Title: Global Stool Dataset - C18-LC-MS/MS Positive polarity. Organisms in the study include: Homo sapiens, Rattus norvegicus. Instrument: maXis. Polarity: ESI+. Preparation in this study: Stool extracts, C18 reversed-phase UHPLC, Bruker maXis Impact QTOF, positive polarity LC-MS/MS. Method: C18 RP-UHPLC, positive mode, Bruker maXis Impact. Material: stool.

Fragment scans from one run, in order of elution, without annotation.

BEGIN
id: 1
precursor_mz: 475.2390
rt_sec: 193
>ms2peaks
112.084 130, 115.049 114, 129.066 105,
133.060 1000, 134.062 108, 136.037 107,
136.075 551, 137.077 148, 155.081 104,
158.091 202, 171.113 278, 172.109 139,
175.119 301, 181.058 244, 181.097 132,
187.142 230, 192.029 112, 199.071 105,
199.106 246, 201.121 144, 215.112 332,
215.139 164, 216.097 267, 227.065 346,
232.140 168, 244.091 679, 245.092 202,
251.140 112, 267.132 122, 272.167 157,
328.200 137, 345.223 180, 437.096 116,
438.104 114, 446.271 258, 455.103 158
END

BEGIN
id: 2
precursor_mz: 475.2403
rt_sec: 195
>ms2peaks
98.024 109, 115.049 111, 129.063 134,
133.060 1000, 136.075 776, 158.093 254,
164.033 101, 171.112 260, 172.109 115,
175.119 381, 178.085 104, 181.060 173,
181.096 237, 184.071 149, 187.144 270,
188.145 118, 197.128 101, 199.072 186,
199.107 393, 209.055 171, 210.039 241,
215.113 323, 215.140 177, 216.098 280,
226.081 122, 227.066 461, 232.140 238,
244.091 726, 245.095 136, 267.132 112,
272.166 192, 312.189 126, 345.222 220,
446.272 273, 447.274 117, 455.107 164
END

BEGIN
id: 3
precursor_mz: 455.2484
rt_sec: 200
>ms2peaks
110.071 609, 111.045 671, 120.079 1000,
121.066 340, 121.082 315, 129.058 306,
130.086 427, 132.078 331, 133.085 506,
136.076 549, 138.055 271, 151.096 290,
152.105 301, 155.071 701, 158.060 283,
159.078 740, 164.076 276, 175.124 303,
177.105 297, 183.111 294, 185.123 274,
201.124 352, 209.139 370, 215.138 396,
216.097 425, 216.140 333, 229.154 526,
242.145 285, 261.137 299, 267.131 306,
270.106 310, 294.180 333, 300.139 281,
324.131 297, 335.171 386, 401.209 278
END

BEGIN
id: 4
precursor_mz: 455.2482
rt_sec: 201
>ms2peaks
99.042 328, 100.048 263, 110.071 955,
111.044 591, 120.079 800, 129.053 225,
129.101 366, 130.065 247, 131.068 468,
133.084 348, 136.076 721, 141.066 223,
151.096 259, 155.069 543, 156.077 304,
159.076 792, 160.080 237, 173.084 253,
175.096 354, 177.105 287, 187.069 289,
201.126 279, 215.137 253, 217.120 239,
224.137 324, 229.155 1000, 235.074 287,
243.118 356, 279.102 247, 284.135 243,
287.148 306, 324.125 291, 341.143 223,
355.173 229, 435.209 245, 453.209 794
END

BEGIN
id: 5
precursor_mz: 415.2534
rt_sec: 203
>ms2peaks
108.042 151, 110.070 196, 120.082 222,
129.103 181, 130.083 126, 132.079 153,
133.085 1000, 134.089 157, 136.040 182,
136.077 184, 144.108 163, 145.051 174,
159.064 168, 162.051 126, 172.036 154,
173.128 152, 177.111 441, 178.050 136,
183.149 181, 185.092 136, 189.123 148,
200.137 142, 202.106 262, 205.089 149,
214.142 130, 215.136 181, 216.124 214,
217.136 166, 235.106 162, 261.125 375,
262.123 477, 377.075 340, 378.081 175,
381.071 190, 397.100 225, 398.139 277
END

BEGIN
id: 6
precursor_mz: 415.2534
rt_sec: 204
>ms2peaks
110.068 226, 123.115 129, 124.075 282,
129.101 139, 133.085 536, 136.039 160,
136.073 146, 138.091 413, 139.086 116,
145.049 152, 155.087 117, 159.091 267,
166.059 133, 173.127 157, 177.110 253,
178.052 165, 200.067 221, 202.109 239,
214.149 150, 215.137 233, 229.158 150,
230.159 128, 255.112 316, 260.091 374,
261.125 233, 262.122 215, 273.123 1000,
274.126 406, 275.127 158, 277.117 252,
351.132 140, 377.070 161, 379.093 151,
395.082 270, 397.098 127, 399.079 217
END

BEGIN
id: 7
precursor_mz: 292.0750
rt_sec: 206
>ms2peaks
103.054 174, 107.051 197, 108.043 345,
110.071 206, 120.082 176, 129.104 153,
134.061 211, 143.081 188, 144.082 185,
148.108 256, 152.020 186, 156.076 160,
160.037 183, 162.051 186, 164.076 225,
168.080 216, 174.062 235, 191.111 183,
192.063 152, 195.110 219, 199.030 148,
203.085 188, 212.082 300, 217.113 145,
223.023 167, 230.079 169, 232.098 216,
238.084 192, 244.060 185, 258.074 1000,
259.078 270, 260.081 206, 267.155 155,
272.054 308, 275.104 754, 276.087 192
END

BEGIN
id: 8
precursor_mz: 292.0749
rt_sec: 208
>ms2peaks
111.073 148, 119.052 108, 120.081 159,
121.068 134, 130.068 150, 134.064 127,
135.033 106, 137.058 110, 143.071 131,
146.025 114, 148.039 111, 154.081 111,
174.056 93, 174.084 109, 175.052 106,
188.032 91, 203.090 244, 209.148 91,
214.088 202, 216.063 96, 217.040 103,
222.123 94, 230.086 182, 231.093 117,
233.103 104, 241.086 170, 258.076 1000,
259.078 288, 260.126 96, 272.061 118,
273.087 88, 274.069 110, 275.102 404,
276.082 136, 276.106 168, 277.095 108
END

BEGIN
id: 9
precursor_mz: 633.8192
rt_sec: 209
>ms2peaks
110.071 181, 141.065 28, 141.101 26,
157.133 37, 159.076 215, 183.149 33,
187.070 235, 187.107 1000, 188.109 135,
197.103 34, 211.144 46, 235.119 49,
250.065 45, 272.160 32, 276.110 32,
284.133 32, 288.152 62, 294.114 43,
298.175 40, 300.154 172, 312.133 33,
313.128 33, 337.163 26, 341.181 25,
355.173 75, 363.201 30, 371.190 70,
381.209 51, 383.167 54, 399.224 39,
458.226 30, 468.252 50, 478.242 35,
527.244 27, 585.325 28, 593.298 43
END

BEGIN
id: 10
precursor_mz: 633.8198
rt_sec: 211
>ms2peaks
110.070 208, 129.102 94, 148.060 88,
157.133 67, 159.076 326, 183.149 77,
185.128 75, 187.071 291, 187.106 1000,
188.072 74, 188.112 134, 201.088 67,
205.094 68, 207.085 75, 213.122 77,
229.154 77, 235.117 99, 241.084 66,
244.095 85, 248.107 64, 249.128 74,
250.069 99, 270.107 73, 272.160 62,
276.110 81, 288.156 139, 294.117 97,
300.156 205, 301.154 69, 330.190 80,
348.199 87, 355.172 115, 365.153 69,
383.168 100, 399.224 71, 527.237 73
END

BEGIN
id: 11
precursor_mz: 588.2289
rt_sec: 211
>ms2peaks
110.071 66, 143.070 117, 143.116 110,
148.061 330, 156.007 47, 164.071 52,
171.114 60, 175.037 75, 185.085 48,
185.159 49, 187.105 47, 201.121 42,
202.108 213, 207.064 281, 212.111 42,
213.122 65, 215.141 56, 220.118 346,
221.123 62, 229.119 64, 229.157 79,
240.121 54, 249.156 48, 259.098 57,
261.092 47, 270.100 64, 276.142 43,
307.001 58, 308.074 62, 311.172 52,
328.151 44, 345.100 54, 382.171 680,
383.172 122, 573.207 43, 588.230 1000
END

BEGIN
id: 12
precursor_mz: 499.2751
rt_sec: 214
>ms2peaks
99.044 582, 111.044 585, 120.081 193,
125.060 216, 129.056 175, 130.085 155,
131.070 269, 133.085 1000, 136.074 116,
137.060 204, 155.070 690, 156.074 222,
157.086 160, 173.079 187, 175.096 366,
175.119 121, 177.110 443, 180.064 155,
195.120 241, 199.097 134, 213.158 145,
219.119 151, 232.060 175, 243.121 243,
244.125 167, 261.131 285, 270.108 127,
271.081 151, 287.149 189, 305.154 116,
331.175 178, 343.113 142, 349.186 193,
480.199 129, 497.236 314, 499.273 139
END
